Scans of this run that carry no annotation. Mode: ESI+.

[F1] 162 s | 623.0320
Product m/z, Height
623.0327, 999
558.0160, 312
541.0084, 78
540.0060, 907
477.9885, 460
475.9938, 328
457.9824, 89
455.9871, 328
415.9731, 225
413.9758, 267
411.9788, 46
395.9655, 81
393.9708, 426
391.9766, 55
373.9655, 64
353.9558, 74
352.9433, 60
351.9587, 157
349.9644, 46
333.9500, 93
331.9550, 301
329.9582, 94
311.9492, 68
309.9516, 75
292.9223, 63
291.9373, 127
290.9271, 101
289.9433, 159
287.9484, 97
274.9341, 85
269.9371, 127
267.9408, 64
248.9798, 42
245.9383, 42
186.9627, 53
125.9912, 103

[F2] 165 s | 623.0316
Product m/z, Height
623.0312, 999
558.0159, 311
541.0091, 70
540.0056, 929
477.9898, 442
475.9954, 346
457.9836, 76
455.9865, 271
415.9720, 213
414.9626, 62
413.9760, 242
411.9830, 52
395.9698, 85
393.9701, 484
373.9646, 90
371.9684, 51
354.9398, 60
353.9556, 87
352.9463, 79
351.9583, 187
333.9506, 87
331.9537, 236
329.9579, 91
311.9482, 89
309.9526, 71
292.9242, 54
291.9391, 109
290.9272, 113
289.9429, 167
287.9468, 82
269.9370, 129
267.9407, 66
248.9796, 71
247.9323, 70
245.9372, 57
125.9917, 88

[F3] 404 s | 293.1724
Product m/z, Height
293.1725, 999
120.0806, 152
86.0962, 142
84.0810, 36

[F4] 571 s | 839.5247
Product m/z, Height
839.5200, 999
822.5123, 62
821.5118, 131
494.3416, 59
493.3376, 129
475.3278, 45
422.3006, 154
148.0880, 49

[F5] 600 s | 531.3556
Product m/z, Height
531.3535, 839
251.1496, 93
236.1218, 139
235.1187, 999
207.1237, 49
166.0611, 74
125.0952, 74
110.0717, 211
107.0853, 30
97.1014, 73
86.0965, 45
70.0654, 35

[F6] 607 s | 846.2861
Product m/z, Height
846.2867, 326
844.2864, 308
830.2633, 51
829.2615, 80
828.2651, 49
827.2612, 108
461.2613, 46
460.2594, 210
459.2564, 922
459.1103, 105
457.1124, 98
360.1888, 89
329.1458, 73
328.1622, 75
304.9998, 102
303.0011, 117
246.1444, 125
229.1185, 71
229.0930, 89
224.0832, 65
214.1188, 168
212.0908, 49
212.0674, 48
211.9613, 75
210.9576, 983
209.9635, 128
208.9596, 999
196.0888, 71
186.9564, 58
184.9606, 58
138.0549, 48
132.0533, 52
131.0492, 386
105.0335, 64
87.0551, 45
72.0807, 90

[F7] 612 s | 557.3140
Product m/z, Height
221.0867, 155
220.0842, 960
147.0638, 105
146.0600, 999
86.0966, 52

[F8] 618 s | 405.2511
Product m/z, Height
405.2486, 460
138.0490, 46
137.0457, 999
136.0621, 145
79.0548, 39

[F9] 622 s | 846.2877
Product m/z, Height
846.2844, 262
844.2863, 236
829.2581, 72
827.2605, 69
460.2594, 207
459.2559, 904
459.1110, 112
457.1125, 118
388.0374, 43
386.0389, 46
360.1884, 87
343.1622, 48
329.1472, 106
328.1618, 68
326.1354, 43
304.9996, 117
303.0015, 134
246.1450, 138
229.1178, 93
229.0932, 104
224.0832, 68
214.1190, 174
212.0915, 46
211.9613, 89
210.9576, 977
209.9633, 104
208.9597, 999
197.0924, 50
196.0885, 87
186.9579, 57
184.9597, 63
138.0552, 44
132.0534, 43
131.0491, 412
105.0337, 53
72.0808, 95

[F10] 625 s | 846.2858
Product m/z, Height
846.2842, 290
844.2847, 270
829.2587, 80
828.2626, 37
827.2592, 82
460.2586, 233
459.2556, 999
459.1105, 86
457.1129, 92
442.2308, 34
388.0368, 41
386.0398, 39
360.1877, 90
343.1617, 44
329.1462, 92
328.1609, 61
326.1355, 40
305.0001, 92
303.0016, 105
246.1447, 119
229.1179, 86
229.0931, 87
224.0834, 61
214.1187, 164
212.0920, 42
211.9615, 79
210.9577, 804
209.9633, 82
208.9596, 892
197.0918, 38
196.0883, 66
186.9580, 47
184.9598, 47
131.0492, 327
105.0336, 35
72.0808, 73

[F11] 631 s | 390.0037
Product m/z, Height
390.0041, 629
376.2601, 785
346.0148, 88
343.9995, 72
312.0282, 65
304.9679, 88
303.9760, 153
302.9725, 999
302.1868, 93
293.1861, 69
292.2036, 102
286.0116, 156
209.1274, 58
166.9747, 52
100.9522, 71

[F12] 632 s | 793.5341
Product m/z, Height
420.2839, 36
419.2825, 267
418.2812, 999
251.2000, 40
137.0626, 33
137.0459, 65
136.0618, 500

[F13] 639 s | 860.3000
Product m/z, Height
860.3000, 350
858.3011, 341
843.2753, 99
841.2750, 97
474.2741, 241
473.2713, 999
473.1275, 88
471.1278, 89
386.0414, 54
360.1868, 120
343.1617, 150
342.1780, 81
326.1371, 53
325.1523, 44
304.9995, 106
303.0016, 111
246.1452, 130
229.1178, 104
229.0940, 127
228.1346, 218
224.0829, 61
212.0916, 58
212.0674, 45
211.9614, 81
211.1091, 47
210.9577, 851
209.9631, 100
208.9598, 971
200.1394, 60
196.0880, 68
186.9571, 51
184.9593, 66
138.0547, 47
131.0492, 427
105.0333, 45
86.0965, 203

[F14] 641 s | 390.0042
Product m/z, Height
390.0030, 551
346.0131, 72
343.9987, 82
312.0260, 78
304.9680, 83
303.9741, 146
302.9714, 999
287.0131, 26
286.0107, 203
224.9610, 31
166.9738, 37
141.9787, 26
100.9519, 72
86.9899, 27

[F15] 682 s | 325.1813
Product m/z, Height
325.1804, 999
323.2188, 52
280.1443, 91
185.0713, 145
167.0610, 120

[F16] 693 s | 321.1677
Product m/z, Height
321.1676, 999
301.2191, 193

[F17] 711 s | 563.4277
Product m/z, Height
561.8588, 21
561.3572, 37
440.3119, 47
308.2587, 58
294.2121, 136
293.2085, 999
275.1884, 35
191.1025, 32
185.0556, 44
133.0606, 131
130.0877, 25
87.0565, 22
86.0596, 26
84.0811, 32

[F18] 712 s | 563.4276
Product m/z, Height
561.8578, 35
561.3585, 31
440.3120, 64
308.2584, 72
294.2122, 138
293.2088, 999
275.1891, 29
202.0833, 22
191.1036, 34
185.0565, 49
133.0608, 207
131.0828, 21
87.0561, 22
86.0601, 28
84.0805, 23

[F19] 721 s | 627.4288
Product m/z, Height
329.1946, 31
328.1993, 117
327.1963, 999
324.2236, 22
323.2199, 102
305.2138, 63
273.1888, 52

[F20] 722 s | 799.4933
Product m/z, Height
497.2911, 52
496.2891, 349
495.2850, 999
478.2802, 61
477.2753, 193
459.2636, 41
321.1865, 32
306.2173, 67
305.2146, 386
279.1755, 66
274.1908, 65
273.1895, 330
265.1187, 47
253.1941, 24
248.0938, 29
247.1066, 35
231.1739, 37
230.0799, 42
229.1584, 103
183.0773, 87
165.0669, 50
157.0982, 30
145.0656, 26
140.0714, 28
139.0867, 68
123.1168, 21
122.0608, 22
109.1016, 36
107.0494, 32

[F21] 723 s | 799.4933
Product m/z, Height
497.2899, 59
496.2885, 326
495.2841, 999
478.2777, 53
477.2747, 170
459.2641, 44
321.1848, 28
306.2177, 66
305.2141, 406
293.1897, 32
279.1743, 48
274.1926, 61
273.1885, 327
265.1180, 37
253.1945, 28
251.1802, 26
247.1090, 34
231.1733, 39
230.0815, 24
229.1591, 137
227.1426, 26
183.0764, 77
166.0497, 24
165.0661, 45
159.0806, 30
157.0985, 27
140.0710, 28
139.0869, 62
123.1162, 31
122.0592, 26
121.1006, 24
109.1019, 26
107.0495, 32

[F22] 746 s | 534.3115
Product m/z, Height
534.3100, 427
279.1932, 84
248.0992, 108
183.0508, 83
182.0495, 999
125.0958, 41
95.0852, 43

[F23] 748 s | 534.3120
Product m/z, Height
534.3090, 425
266.1052, 50
248.0973, 145
239.1389, 58
183.0506, 79
182.0498, 999
125.0962, 56
81.0697, 36

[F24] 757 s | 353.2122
Product m/z, Height
353.2124, 999
128.0707, 258
82.0656, 67

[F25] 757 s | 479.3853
Product m/z, Height
479.3837, 350
477.2748, 28
198.1684, 122
197.1648, 999
125.0961, 33
110.0713, 30

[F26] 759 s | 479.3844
Product m/z, Height
479.3841, 387
198.1680, 109
197.1650, 999
125.0963, 35

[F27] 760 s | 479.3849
Product m/z, Height
479.3836, 430
477.2733, 32
198.1682, 95
197.1647, 999
125.0960, 29

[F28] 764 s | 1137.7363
Product m/z, Height
1137.7356, 999
1135.7212, 114
1119.7280, 21

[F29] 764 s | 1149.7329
Product m/z, Height
1149.7361, 999

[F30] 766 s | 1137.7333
Product m/z, Height
1137.7360, 999
1135.7195, 155

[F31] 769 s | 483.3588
Product m/z, Height
483.3578, 546
202.1425, 120
201.1382, 999
125.0960, 55
97.1010, 74

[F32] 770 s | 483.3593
Product m/z, Height
483.3570, 548
202.1409, 132
201.1384, 999
125.0957, 61
107.0854, 25
97.1010, 55

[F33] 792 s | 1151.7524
Product m/z, Height
1151.7532, 999
1149.7386, 331

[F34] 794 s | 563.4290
Product m/z, Height
561.4862, 118
561.3739, 39
431.3001, 25
430.2984, 80
402.3029, 21
294.2121, 146
293.2087, 999
270.2800, 67
179.0381, 28
150.0578, 21
133.0610, 104
133.0319, 27
123.1165, 22
109.1016, 26
95.0856, 38
81.0695, 27

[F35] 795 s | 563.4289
Product m/z, Height
561.4858, 143
431.3011, 33
430.2977, 84
294.2126, 155
293.2084, 999
270.2791, 63
179.0373, 31
133.0604, 107
133.0314, 23
109.1017, 29
95.0856, 40
81.0697, 36

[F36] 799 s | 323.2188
Product m/z, Height
323.2188, 999
321.2392, 217
70.0643, 41

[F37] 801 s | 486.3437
Product m/z, Height
486.3432, 459
148.0618, 260
137.0632, 49
136.0615, 999
125.0953, 48

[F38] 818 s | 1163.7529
Product m/z, Height
1163.7499, 999

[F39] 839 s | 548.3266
Product m/z, Height
548.3264, 456
464.2707, 41
266.1067, 62
248.0975, 144
184.0452, 31
183.0516, 79
182.0495, 999
125.0957, 41
97.1003, 27

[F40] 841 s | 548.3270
Product m/z, Height
548.3259, 490
266.1084, 52
248.0964, 134
183.0534, 83
182.0493, 999

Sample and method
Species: Pseudoalteromonas
Instrument: impact II
Study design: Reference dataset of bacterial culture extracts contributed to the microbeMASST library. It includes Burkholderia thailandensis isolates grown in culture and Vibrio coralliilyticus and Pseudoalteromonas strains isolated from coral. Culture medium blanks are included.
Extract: fresh (wet) material
Material: bacterial culture from coral isolate
